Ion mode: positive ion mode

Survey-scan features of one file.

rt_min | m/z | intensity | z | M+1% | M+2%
11.76 | 102.509 | 5.1e0 | - | - | -
11.77 | 496.343 | 2.9e1 | - | - | -
11.77 | 529.255 | 6.1e0 | - | - | -
11.78 | 165.990 | 1.1e1 | - | - | -
11.79 | 532.349 | 1.8e1 | - | - | -
11.80 | 184.988 | 3.5e1 | - | - | -
11.80 | 286.123 | 6.1e0 | - | - | -
11.80 | 371.300 | 5.1e0 | - | - | -
11.80 | 112.393 | 4.1e0 | - | - | -
11.81 | 154.992 | 1.5e1 | - | - | -
11.82 | 115.963 | 2.5e1 | - | - | -
11.82 | 490.273 | 8.1e0 | - | - | -
11.82 | 304.892 | 4.1e0 | - | - | -
11.83 | 113.018 | 1.5e1 | - | - | -
11.83 | 159.960 | 6.1e0 | - | - | -
11.85 | 291.873 | 4.1e0 | - | - | -
11.86 | 140.995 | 1.8e1 | - | - | -
11.86 | 101.010 | 6.1e0 | - | - | -
11.87 | 186.961 | 3.2e1 | - | - | -
11.87 | 114.074 | 6.1e0 | - | - | -
11.87 | 487.181 | 4.7e0 | - | - | -
11.88 | 528.409 | 2.2e1 | - | - | -
11.88 | 433.222 | 1.3e1 | - | - | -
11.88 | 243.883 | 1.2e1 | - | - | -
11.89 | 337.288 | 1.5e1 | - | - | -
11.89 | 441.350 | 1.2e1 | - | - | -
11.89 | 101.069 | 1.0e1 | - | - | -
11.89 | 485.385 | 9.1e0 | - | - | -
11.90 | 1102.787 | 6.1e0 | - | - | -
11.91 | 111.983 | 1.9e1 | - | - | -
11.91 | 489.143 | 6.2e0 | - | - | -
11.91 | 101.969 | 3.0e0 | - | - | -
11.92 | 154.985 | 1.5e1 | - | - | -
11.92 | 114.972 | 1.0e1 | - | - | -
11.92 | 163.997 | 3.0e0 | - | - | -
11.92 | 523.283 | 1.2e1 | - | - | -
11.92 | 471.248 | 1.1e1 | - | - | -
11.93 | 396.334 | 2.9e1 | - | - | -
11.93 | 143.960 | 2.9e1 | - | - | -
11.93 | 484.391 | 2.9e1 | - | - | -
11.93 | 130.969 | 2.0e1 | - | - | -
11.94 | 111.518 | 2.3e1 | - | - | -
11.94 | 597.302 | 1.1e1 | - | - | -
11.94 | 140.960 | 9.5e0 | - | - | -
11.94 | 146.980 | 5.1e0 | - | - | -
11.95 | 579.285 | 2.2e1 | - | - | -
11.95 | 112.518 | 2.0e1 | - | - | -
11.95 | 441.356 | 1.4e1 | - | - | -
11.96 | 357.267 | 3.4e1 | - | - | -
11.96 | 379.307 | 3.3e1 | - | - | -
11.96 | 112.961 | 1.1e1 | - | - | -
11.96 | 102.037 | 6.7e0 | - | - | -
11.97 | 366.330 | 3.2e1 | - | - | -
11.97 | 113.015 | 2.5e1 | - | - | -
11.97 | 100.012 | 1.5e1 | - | - | -
11.97 | 199.993 | 4.2e0 | - | - | -
11.98 | 110.971 | 4.8e0 | - | - | -
11.98 | 103.961 | 4.1e0 | - | - | -
11.99 | 380.340 | 3.8e1 | - | - | -
11.99 | 186.969 | 3.4e1 | 1 | 18 | -
11.99 | 467.361 | 9.1e0 | - | - | -
12.00 | 101.519 | 3.2e0 | - | - | -
12.01 | 184.985 | 3.3e1 | - | - | -
12.01 | 459.336 | 1.1e1 | - | - | -
12.02 | 401.289 | 3.7e1 | - | - | -
12.02 | 128.954 | 2.7e1 | - | - | -
12.02 | 528.396 | 1.1e1 | - | - | -
12.02 | 130.007 | 6.1e0 | - | - | -
12.02 | 102.127 | 5.1e0 | - | - | -
12.03 | 380.334 | 2.9e1 | - | - | -
12.03 | 240.098 | 4.1e0 | - | - | -
12.03 | 579.297 | 2.4e1 | - | - | -
12.03 | 141.000 | 1.8e1 | - | - | -
12.03 | 322.288 | 8.1e0 | - | - | -
12.03 | 486.146 | 5.1e0 | - | - | -
12.03 | 112.085 | 4.1e0 | - | - | -
12.04 | 184.990 | 3.6e1 | - | - | -
12.04 | 115.966 | 2.2e1 | - | - | -
12.04 | 169.979 | 8.1e0 | - | - | -
12.04 | 159.965 | 7.1e0 | - | - | -
12.04 | 100.954 | 5.1e0 | - | - | -
12.05 | 112.521 | 2.0e1 | - | - | -
12.06 | 100.014 | 1.3e1 | - | - | -
12.06 | 158.001 | 1.1e1 | - | - | -
12.06 | 284.915 | 1.0e1 | - | - | -
12.06 | 532.377 | 4.1e0 | - | - | -
12.06 | 111.475 | 4.1e0 | - | - | -
12.07 | 184.986 | 4.3e1 | - | - | -
12.07 | 101.008 | 9.1e0 | - | - | -
12.08 | 156.968 | 7.1e0 | - | - | -
12.08 | 140.995 | 3.4e1 | - | - | -
12.08 | 137.969 | 1.1e1 | - | - | -
12.08 | 108.964 | 4.1e0 | - | - | -
12.10 | 424.360 | 1.8e1 | - | - | -
12.10 | 158.008 | 1.4e1 | - | - | -
12.10 | 532.377 | 4.1e0 | - | - | -
12.11 | 102.130 | 6.1e0 | - | - | -
12.12 | 130.971 | 2.0e1 | - | - | -
12.12 | 484.382 | 1.6e1 | - | - | -
12.12 | 258.892 | 5.1e0 | - | - | -
12.12 | 482.379 | 3.0e0 | - | - | -
12.13 | 115.965 | 2.2e1 | - | - | -
12.13 | 291.253 | 1.6e1 | - | - | -
12.13 | 125.975 | 8.1e0 | - | - | -
12.13 | 101.967 | 6.1e0 | - | - | -
12.13 | 434.241 | 6.1e0 | - | - | -
12.13 | 109.526 | 3.0e0 | - | - | -
12.14 | 102.036 | 4.1e0 | - | - | -
12.14 | 224.988 | 4.1e0 | - | - | -
12.14 | 101.069 | 1.0e1 | - | - | -
12.16 | 128.958 | 2.2e1 | - | - | -
12.16 | 336.297 | 2.1e1 | - | - | -
12.16 | 117.956 | 8.9e0 | - | - | -
12.17 | 102.512 | 5.1e0 | - | - | -
12.17 | 414.320 | 3.0e0 | - | - | -
12.18 | 140.955 | 9.1e0 | - | - | -
12.18 | 485.399 | 8.1e0 | - | - | -
12.19 | 440.371 | 2.1e1 | - | - | -
12.19 | 101.507 | 9.1e0 | - | - | -
12.19 | 114.018 | 7.1e0 | - | - | -
12.19 | 401.293 | 3.1e1 | - | - | -
12.19 | 149.954 | 5.1e0 | - | - | -
12.20 | 102.032 | 5.9e0 | - | - | -
12.21 | 366.327 | 2.0e1 | - | - | -
12.21 | 137.963 | 1.0e1 | - | - | -
12.21 | 489.334 | 7.1e0 | - | - | -
12.21 | 518.306 | 4.4e0 | - | - | -
12.22 | 402.300 | 6.1e0 | - | - | -
12.22 | 246.880 | 4.1e0 | - | - | -
12.23 | 101.072 | 1.2e1 | - | - | -
12.23 | 125.963 | 6.1e0 | - | - | -
12.23 | 256.916 | 5.9e0 | - | - | -
12.24 | 113.016 | 2.0e1 | - | - | -
12.24 | 450.288 | 4.1e0 | - | - | -
12.25 | 102.134 | 5.1e0 | - | - | -
12.25 | 115.967 | 2.9e1 | - | - | -
12.25 | 597.303 | 9.1e0 | - | - | -
12.25 | 114.977 | 5.9e0 | - | - | -
12.26 | 158.004 | 9.1e0 | - | - | -
12.26 | 169.975 | 6.8e0 | - | - | -
12.27 | 184.988 | 4.1e1 | - | - | -
12.27 | 100.014 | 1.3e1 | - | - | -
12.27 | 144.974 | 7.7e0 | - | - | -
12.28 | 112.420 | 3.0e0 | - | - | -
12.29 | 143.960 | 3.7e1 | - | - | -
12.29 | 512.427 | 4.1e0 | - | - | -
12.30 | 335.252 | 2.0e1 | - | - | -
12.30 | 113.964 | 3.4e1 | - | - | -
12.30 | 145.954 | 1.7e1 | - | - | -
12.30 | 154.974 | 1.5e1 | - | - | -
12.31 | 113.968 | 3.6e1 | - | - | -
12.31 | 223.993 | 2.0e1 | - | - | -
12.31 | 284.906 | 7.1e0 | - | - | -
12.31 | 100.958 | 6.1e0 | - | - | -
12.32 | 277.184 | 1.1e1 | - | - | -
12.32 | 258.895 | 9.6e0 | - | - | -
12.32 | 130.020 | 3.0e0 | - | - | -
12.33 | 128.955 | 2.4e1 | - | - | -
12.33 | 144.982 | 1.2e1 | - | - | -
12.34 | 497.343 | 4.3e1 | - | - | -
12.35 | 117.963 | 1.2e1 | - | - | -
12.35 | 102.129 | 5.1e0 | - | - | -
12.37 | 142.992 | 1.5e1 | - | - | -
12.38 | 145.959 | 1.3e1 | - | - | -
12.39 | 141.960 | 3.9e1 | - | - | -
12.39 | 165.985 | 1.6e1 | - | - | -
12.39 | 110.526 | 3.0e0 | - | - | -
12.40 | 213.894 | 6.1e0 | - | - | -
12.40 | 182.199 | 4.1e0 | - | - | -
12.41 | 335.269 | 1.7e1 | - | - | -
12.41 | 130.970 | 1.2e1 | - | - | -
12.41 | 101.007 | 6.1e0 | - | - | -
12.41 | 117.957 | 8.1e0 | - | - | -
12.41 | 354.939 | 4.1e0 | - | - | -
12.42 | 241.889 | 1.9e1 | - | - | -
12.44 | 113.963 | 2.6e1 | - | - | -
12.44 | 154.981 | 2.2e1 | - | - | -
12.46 | 223.991 | 2.0e1 | - | - | -
12.46 | 279.159 | 1.0e1 | - | - | -
12.46 | 149.945 | 1.0e1 | - | - | -
12.46 | 100.961 | 5.1e0 | - | - | -
12.47 | 186.966 | 4.0e1 | - | - | -
12.47 | 100.013 | 1.6e1 | - | - | -
12.47 | 112.083 | 9.1e0 | - | - | -
12.47 | 114.979 | 4.1e0 | - | - | -
12.48 | 335.251 | 1.3e1 | - | - | -
12.48 | 169.987 | 5.8e0 | - | - | -
12.49 | 113.967 | 4.1e1 | - | - | -
12.49 | 143.962 | 3.8e1 | - | - | -
12.50 | 141.958 | 3.3e1 | - | - | -
12.50 | 156.984 | 1.1e1 | - | - | -
12.51 | 113.016 | 2.1e1 | - | - | -
12.51 | 117.958 | 1.0e1 | - | - | -
12.51 | 205.087 | 8.1e0 | - | - | -
12.52 | 112.968 | 8.1e0 | - | - | -
12.52 | 114.077 | 4.1e0 | - | - | -
12.52 | 139.024 | 3.0e0 | - | - | -
12.52 | 149.027 | 3.1e1 | - | - | -
12.52 | 243.890 | 1.7e1 | - | - | -
12.52 | 165.989 | 1.5e1 | - | - | -
12.52 | 137.963 | 1.3e1 | - | - | -
12.52 | 111.836 | 3.0e0 | - | - | -
12.53 | 166.987 | 6.1e0 | - | - | -
12.54 | 284.913 | 1.3e1 | - | - | -
12.55 | 158.005 | 1.3e1 | - | - | -
12.55 | 155.970 | 7.6e0 | - | - | -
12.55 | 114.081 | 3.0e0 | - | - | -
12.56 | 140.997 | 2.7e1 | - | - | -
12.56 | 242.887 | 7.1e0 | - | - | -
12.56 | 469.399 | 4.1e0 | - | - | -
12.57 | 102.133 | 6.1e0 | - | - | -
12.57 | 185.994 | 4.1e0 | - | - | -
12.58 | 115.966 | 3.2e1 | - | - | -
12.58 | 154.988 | 1.8e1 | - | - | -
12.58 | 171.998 | 6.3e0 | - | - | -
12.59 | 149.022 | 2.7e1 | - | - | -
12.59 | 141.984 | 2.6e1 | - | - | -
12.59 | 243.883 | 2.6e1 | - | - | -
12.59 | 101.506 | 9.1e0 | - | - | -
12.59 | 195.994 | 7.1e0 | - | - | -
12.60 | 223.988 | 1.6e1 | - | - | -
12.60 | 112.952 | 6.2e0 | - | - | -
12.60 | 102.007 | 3.0e0 | - | - | -
12.62 | 101.007 | 1.2e1 | - | - | -
12.62 | 125.965 | 8.7e0 | - | - | -
12.63 | 113.014 | 2.1e1 | - | - | -
12.63 | 473.341 | 1.6e1 | - | - | -
12.63 | 114.017 | 8.1e0 | - | - | -
12.63 | 100.960 | 5.1e0 | - | - | -
12.63 | 299.885 | 4.1e0 | - | - | -
12.63 | 150.029 | 3.0e0 | - | - | -
12.63 | 267.881 | 3.0e0 | - | - | -
12.65 | 335.269 | 1.0e1 | - | - | -
12.65 | 489.276 | 8.1e0 | - | - | -
12.65 | 124.952 | 4.1e0 | - | - | -
12.66 | 145.955 | 2.1e1 | - | - | -
12.66 | 117.966 | 8.1e0 | - | - | -
12.66 | 101.968 | 4.1e0 | - | - | -
12.67 | 154.976 | 2.6e1 | - | - | -
12.67 | 284.908 | 9.1e0 | - | - | -
12.67 | 101.012 | 8.1e0 | - | - | -
12.67 | 111.708 | 3.0e0 | - | - | -
12.68 | 128.953 | 1.7e1 | - | - | -
12.68 | 451.375 | 7.1e0 | - | - | -
12.68 | 468.399 | 1.5e1 | - | - | -
12.68 | 385.297 | 8.1e0 | - | - | -
12.68 | 181.993 | 3.0e0 | - | - | -
12.68 | 111.954 | 3.0e0 | - | - | -
12.68 | 110.957 | 3.0e0 | - | - | -
12.69 | 112.519 | 2.7e1 | - | - | -
12.69 | 130.969 | 1.3e1 | - | - | -
12.69 | 289.894 | 5.1e0 | - | - | -
12.69 | 108.973 | 4.1e0 | - | - | -
12.70 | 149.952 | 5.7e0 | - | - | -
12.70 | 108.021 | 4.1e0 | - | - | -
12.70 | 112.275 | 4.1e0 | - | - | -
12.71 | 224.989 | 6.1e0 | - | - | -
12.71 | 103.962 | 3.0e0 | - | - | -
12.72 | 471.139 | 4.1e0 | - | - | -
12.73 | 141.959 | 3.0e1 | - | - | -
12.73 | 137.965 | 1.4e1 | - | - | -
12.74 | 147.975 | 3.0e0 | - | - | -
12.74 | 244.889 | 5.1e0 | - | - | -
12.75 | 509.283 | 2.3e1 | - | - | -
12.75 | 101.070 | 1.7e1 | - | - | -
12.75 | 195.990 | 6.1e0 | - | - | -
12.75 | 114.080 | 6.1e0 | - | - | -
12.75 | 149.959 | 4.1e0 | - | - | -
12.76 | 140.994 | 2.9e1 | - | - | -
12.76 | 112.977 | 8.1e0 | - | - | -
12.76 | 102.509 | 5.1e0 | - | - | -
12.77 | 115.968 | 3.3e1 | - | - | -
12.78 | 165.984 | 2.0e1 | - | - | -
12.78 | 100.012 | 1.8e1 | - | - | -
12.78 | 128.949 | 1.6e1 | - | - | -
12.78 | 313.918 | 9.1e0 | - | - | -
12.78 | 178.990 | 7.8e0 | - | - | -
12.78 | 482.399 | 6.1e0 | - | - | -
12.78 | 562.200 | 4.1e0 | - | - | -
12.79 | 223.995 | 2.1e1 | - | - | -
12.79 | 563.207 | 9.5e0 | - | - | -
12.80 | 429.319 | 1.4e1 | - | - | -
12.80 | 108.954 | 4.1e0 | - | - | -
12.81 | 241.884 | 2.2e1 | - | - | -
12.81 | 130.011 | 4.1e0 | - | - | -
12.81 | 113.502 | 3.0e0 | - | - | -
12.82 | 158.003 | 1.0e1 | - | - | -
12.82 | 256.917 | 8.1e0 | - | - | -
12.82 | 260.891 | 5.1e0 | - | - | -
12.83 | 113.966 | 3.4e1 | - | - | -
12.83 | 110.515 | 6.1e0 | - | - | -
12.84 | 186.981 | 2.8e1 | - | - | -
12.84 | 128.955 | 1.8e1 | - | - | -
12.85 | 223.990 | 2.4e1 | - | - | -
12.85 | 160.975 | 7.1e0 | - | - | -
12.85 | 391.829 | 3.0e0 | - | - | -
12.87 | 385.285 | 1.3e1 | - | - | -
12.89 | 141.959 | 3.1e1 | - | - | -
12.89 | 114.071 | 5.1e0 | - | - | -
12.89 | 199.998 | 5.1e0 | - | - | -
12.89 | 261.228 | 4.1e0 | - | - | -
12.90 | 113.016 | 2.9e1 | - | - | -
12.90 | 100.955 | 6.1e0 | - | - | -
12.90 | 111.968 | 6.1e0 | - | - | -
12.90 | 489.258 | 1.1e1 | - | - | -
12.90 | 545.385 | 7.1e0 | - | - | -
12.90 | 102.129 | 6.6e0 | - | - | -
12.90 | 272.881 | 6.1e0 | - | - | -
12.90 | 108.023 | 5.1e0 | - | - | -
12.90 | 109.519 | 4.1e0 | - | - | -
12.91 | 874.519 | 1.0e1 | - | - | -
12.91 | 102.503 | 3.0e0 | - | - | -
12.92 | 284.907 | 1.4e1 | - | - | -
12.92 | 102.033 | 5.1e0 | - | - | -
12.93 | 337.272 | 4.0e1 | - | - | -
12.93 | 241.887 | 3.0e1 | - | - | -
12.93 | 100.958 | 7.1e0 | - | - | -
12.93 | 532.414 | 7.1e0 | - | - | -
12.95 | 140.998 | 3.4e1 | - | - | -
12.95 | 243.894 | 2.7e1 | - | - | -
12.95 | 812.467 | 4.1e0 | - | - | -
12.95 | 282.230 | 3.0e0 | - | - | -
12.96 | 115.969 | 2.8e1 | - | - | -
12.96 | 873.513 | 2.1e1 | - | - | -
12.96 | 130.968 | 9.1e0 | - | - | -
12.97 | 110.018 | 3.4e1 | - | - | -
12.97 | 112.973 | 1.0e1 | - | - | -
12.98 | 125.971 | 1.5e1 | - | - | -
12.98 | 341.273 | 6.1e0 | - | - | -
12.98 | 634.464 | 5.1e0 | - | - | -
12.98 | 471.258 | 5.1e0 | - | - | -
12.99 | 115.966 | 2.4e1 | - | - | -
12.99 | 145.961 | 2.3e1 | - | - | -
12.99 | 282.921 | 8.1e0 | - | - | -
13.00 | 284.917 | 1.6e1 | - | - | -
13.00 | 895.502 | 1.5e1 | 1 | 41 | -
13.00 | 335.262 | 1.2e1 | - | - | -
13.00 | 117.958 | 1.2e1 | - | - | -
13.00 | 712.475 | 1.2e1 | - | - | -
13.00 | 926.439 | 5.1e0 | - | - | -
13.00 | 588.380 | 4.1e0 | - | - | -
13.01 | 165.991 | 1.6e1 | - | - | -
13.01 | 154.965 | 1.2e1 | - | - | -
13.01 | 874.527 | 1.1e1 | - | - | -
13.02 | 711.466 | 1.8e1 | - | - | -
13.02 | 101.506 | 1.0e1 | - | - | -
13.02 | 285.912 | 3.0e0 | - | - | -
13.03 | 114.018 | 1.0e1 | - | - | -
13.04 | 465.227 | 2.4e1 | - | - | -
13.04 | 549.410 | 1.6e1 | - | - | -
13.04 | 245.892 | 1.2e1 | - | - | -
13.04 | 256.906 | 7.6e0 | - | - | -
13.05 | 182.968 | 3.9e1 | - | - | -
13.05 | 417.243 | 1.2e1 | - | - | -
13.05 | 112.091 | 3.0e0 | - | - | -
13.06 | 156.986 | 1.1e1 | - | - | -
13.06 | 130.969 | 1.1e1 | - | - | -
13.07 | 140.997 | 3.2e1 | - | - | -
13.07 | 223.995 | 1.3e1 | - | - | -
13.07 | 151.980 | 3.0e0 | - | - | -
13.07 | 241.886 | 2.8e1 | 1 | 21 | -
13.07 | 509.287 | 1.1e1 | - | - | -
13.07 | 111.976 | 1.1e1 | - | - | -
13.09 | 110.021 | 3.3e1 | - | - | -
13.09 | 112.517 | 2.8e1 | - | - | -
13.09 | 128.952 | 1.8e1 | - | - | -
13.09 | 429.312 | 7.1e0 | - | - | -
13.09 | 114.010 | 6.1e0 | - | - | -
13.10 | 142.993 | 2.1e1 | - | - | -
13.10 | 114.081 | 4.1e0 | - | - | -
13.11 | 110.016 | 2.3e1 | - | - | -
13.11 | 100.012 | 1.6e1 | - | - | -
13.11 | 873.531 | 1.5e1 | - | - | -
13.11 | 549.417 | 1.3e1 | - | - | -
13.11 | 335.256 | 9.1e0 | - | - | -
13.11 | 891.545 | 8.1e0 | - | - | -
13.12 | 243.886 | 3.2e1 | - | - | -
13.12 | 284.916 | 1.3e1 | - | - | -
13.12 | 125.968 | 5.1e0 | - | - | -
13.12 | 141.984 | 3.6e1 | - | - | -
13.12 | 145.954 | 2.4e1 | - | - | -
13.12 | 313.912 | 1.4e1 | - | - | -
13.12 | 114.019 | 7.1e0 | - | - | -
13.15 | 263.240 | 9.3e0 | - | - | -
13.17 | 113.515 | 4.1e0 | - | - | -
13.18 | 154.975 | 1.9e1 | - | - | -
13.18 | 159.973 | 6.1e0 | - | - | -
13.20 | 115.965 | 2.8e1 | - | - | -
13.20 | 101.072 | 1.6e1 | - | - | -
13.20 | 100.014 | 1.6e1 | - | - | -
13.22 | 223.992 | 2.4e1 | - | - | -
13.22 | 245.879 | 1.8e1 | - | - | -
13.22 | 138.982 | 9.6e0 | - | - | -
13.23 | 158.965 | 4.1e1 | - | - | -
13.23 | 102.128 | 8.1e0 | - | - | -
13.23 | 538.193 | 4.1e0 | - | - | -
13.24 | 917.490 | 4.1e0 | - | - | -
13.25 | 124.957 | 6.0e0 | - | - | -
13.26 | 130.967 | 9.4e0 | - | - | -
13.27 | 270.100 | 2.4e1 | - | - | -
